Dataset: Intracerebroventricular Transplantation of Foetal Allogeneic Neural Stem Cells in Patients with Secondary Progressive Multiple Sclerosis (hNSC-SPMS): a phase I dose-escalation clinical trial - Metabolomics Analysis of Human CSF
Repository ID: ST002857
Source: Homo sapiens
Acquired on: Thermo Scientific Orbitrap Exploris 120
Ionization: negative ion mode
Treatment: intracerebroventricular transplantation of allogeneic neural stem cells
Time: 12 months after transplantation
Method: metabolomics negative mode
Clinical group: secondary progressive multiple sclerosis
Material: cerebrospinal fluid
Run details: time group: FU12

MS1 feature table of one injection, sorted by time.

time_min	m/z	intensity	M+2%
3.58	946.2014	3.2e5	-
3.58	669.1207	2.8e5	-
3.58	798.1459	2.3e5	24
3.58	821.1163	2.0e5	65
3.58	579.0702	1.1e5	-
3.58	731.0665	8.2e4	-
3.58	953.2334	6.9e4	-
3.59	82.9542	1.4e5	-
3.59	371.0658	2.7e5	15
3.59	167.8367	1.8e5	-
3.59	171.8316	6.5e4	-
3.59	112.9881	6.0e5	-
3.59	735.1442	3.4e5	79
3.59	92.9280	1.7e5	-
3.59	306.2011	7.4e4	-
3.59	74.9907	6.8e4	-
3.59	855.1129	6.7e4	-
3.59	948.1992	6.3e4	-
3.60	132.8679	1.1e6	-
3.60	159.9393	6.4e5	-
3.60	126.9050	5.0e5	-
3.60	80.9169	3.9e5	-
3.60	162.8662	7.4e4	-
3.60	341.1740	6.1e5	43
3.60	99.9257	2.5e5	-
3.60	118.9183	2.3e5	-
3.60	368.2655	2.2e5	-
3.60	169.8336	1.4e5	-
3.60	92.0254	6.3e4	-
3.61	134.8661	3.7e5	-
3.61	449.3405	9.6e4	-
3.61	474.3881	9.5e4	-
3.61	367.2153	7.7e4	-
3.61	136.8632	2.8e5	-
3.61	295.2643	1.3e5	-
3.61	952.2348	6.9e4	-
3.62	93.0207	1.4e5	-
3.62	160.8679	1.0e5	-
3.62	872.1089	7.1e4	-
3.62	366.2497	7.0e4	-
3.62	803.0869	5.6e5	56
3.62	667.1414	2.5e5	42
3.63	748.1483	8.4e5	38
3.63	685.1516	6.0e5	41
3.63	256.8464	2.1e5	-
3.63	216.8538	1.3e6	-
3.63	217.8539	3.6e5	-
3.63	505.0514	2.7e5	34
3.63	153.8686	8.8e4	-
3.64	806.1347	4.7e5	-
3.64	807.1353	4.0e5	31
3.64	158.8709	2.4e5	-
3.64	861.0743	2.2e5	70
3.64	127.8973	1.9e5	-
3.64	176.8842	6.7e4	-
3.64	123.9021	1.1e6	-
3.64	134.8649	6.5e5	-
3.64	125.9003	5.0e5	-
3.64	241.0741	7.1e4	-
3.64	80.9169	4.8e5	-
3.65	114.9363	3.2e5	-
3.65	281.2486	9.9e4	-
3.65	222.1249	9.5e4	-
3.65	222.1212	9.2e4	-
3.65	100.9260	6.5e4	-
3.65	257.9391	6.2e4	-
3.65	803.1049	3.4e5	-
3.65	512.3618	1.7e5	-
3.65	835.1316	1.5e5	-
3.65	902.5218	1.2e5	-
3.65	653.4586	1.1e5	-
3.65	445.2393	1.1e5	-
3.65	683.1725	9.0e4	-
3.65	100.9336	8.5e4	-
3.65	581.1408	8.1e4	-
3.65	121.0296	7.1e4	-
3.66	804.1050	3.2e5	39
3.66	732.1182	3.2e5	47
3.66	731.0675	3.1e5	-
3.66	653.0885	1.5e5	-
3.66	129.0557	1.5e5	-
3.66	588.3416	1.3e5	-
3.66	508.1224	1.1e5	-
3.66	374.0445	9.2e4	-
3.66	509.1183	8.6e4	-
3.66	519.1039	7.6e4	-
3.66	103.0037	7.4e4	-
3.66	821.1165	4.0e5	-
3.66	677.5496	1.6e5	-
3.66	214.8593	1.6e5	-
3.66	71.0138	1.6e5	-
3.66	194.9058	1.1e5	-
3.67	879.0853	1.3e6	65
3.67	824.1455	8.4e5	51
3.67	857.0926	4.1e5	96
3.67	822.1167	3.6e5	-
3.67	654.0892	2.1e5	-
3.67	256.2364	1.5e5	-
3.67	589.3361	1.2e5	-
3.67	449.2945	1.1e5	-
3.67	103.0401	1.0e5	-
3.67	761.1494	6.6e5	50
3.67	573.1267	3.9e5	-
3.67	731.1208	2.6e5	-
3.67	753.1026	2.6e5	-
3.67	599.0603	2.2e5	-
3.67	465.1099	1.9e5	-
3.67	581.0494	1.9e5	-
3.68	299.0988	9.7e5	-
3.68	315.0818	8.9e5	-
3.68	510.3650	4.5e5	-
3.68	136.8632	2.4e5	-
3.68	535.4129	1.8e5	-
3.68	366.2216	1.6e5	-
3.68	147.9588	1.4e5	-
3.68	581.1040	1.3e5	-
3.68	74.9908	5.3e5	-
3.68	820.2116	4.5e5	-
3.68	160.9433	1.5e5	-
3.68	275.0543	1.2e6	-
3.68	299.0809	3.4e5	-
3.68	160.9375	3.2e5	-
3.68	93.0013	2.9e5	-
3.68	166.9937	2.9e5	-
3.68	119.9329	1.6e5	-
3.68	201.9574	1.3e5	-
3.69	298.0464	1.3e6	-
3.69	316.0743	1.1e6	-
3.69	447.0640	6.0e5	-
3.69	800.1967	5.9e5	-
3.69	92.0216	5.7e5	-
3.69	365.1640	4.8e5	-
3.69	576.1616	3.9e5	-
3.69	227.0219	3.7e5	-
3.69	173.0251	2.6e5	-
3.69	783.0918	2.5e5	-
3.69	159.9425	2.4e5	-
3.69	375.0422	1.8e5	-
3.69	702.5968	1.8e5	-
3.69	159.9393	1.1e6	-
3.69	243.0533	9.2e5	-
3.69	823.1852	9.1e5	-
3.69	467.2865	7.9e5	-
3.69	800.1607	6.9e5	-
3.69	241.0391	6.2e5	-
3.69	596.1751	5.9e5	-
3.69	135.8948	5.4e5	-
3.69	521.0829	5.3e5	-
3.69	511.3586	5.1e5	-
3.69	315.0579	5.1e5	-
3.69	226.0616	4.8e5	-
3.69	317.0723	4.7e5	-
3.69	419.1513	4.2e5	-
3.69	211.0464	3.1e5	-
3.69	169.0345	2.6e5	-
3.69	443.2422	2.4e5	-
3.69	821.2108	2.4e5	-
3.69	389.0766	2.3e5	-
3.69	285.0653	1.7e5	-
3.69	371.1381	1.6e5	-
3.70	74.9908	7.9e5	-
3.70	299.0264	5.6e5	-
3.70	277.0514	4.6e5	-
3.70	321.0629	3.8e5	-
3.70	125.8991	3.7e5	-
3.70	74.9900	3.6e5	-
3.70	247.0438	3.5e5	-
3.70	781.0939	2.2e5	-
3.70	82.9541	2.0e5	-
3.70	421.1483	1.5e5	-
3.70	92.0217	4.3e5	-
3.70	846.2030	1.9e5	-
3.71	373.0452	8.2e5	-
3.71	808.1922	4.0e5	-
3.71	316.0796	3.1e5	-
3.71	132.9002	2.2e5	-
3.71	156.9447	5.0e5	-
3.71	99.9257	4.3e5	-
3.71	701.5943	4.2e5	-
3.71	929.1330	2.7e5	-
3.71	407.2656	2.0e5	-
3.71	611.3838	1.9e5	-
3.71	93.0207	1.9e5	-
3.72	748.1481	1.3e6	48
3.72	745.1178	3.0e5	54
3.72	677.1045	2.4e5	-
3.72	574.1095	1.3e5	-
3.72	248.0799	3.7e5	-
3.72	762.1499	2.6e5	-
3.72	509.0645	1.7e5	-
3.73	655.1227	5.3e5	-
3.73	523.0621	4.3e5	-
3.73	825.1457	3.5e5	-
3.73	599.0603	1.4e5	-
3.73	221.0668	1.2e5	-
3.73	88.0040	9.2e5	-
3.73	879.0855	9.1e5	-
3.73	256.8463	3.1e5	-
3.73	507.0486	3.1e5	-
3.73	882.0832	2.9e5	-
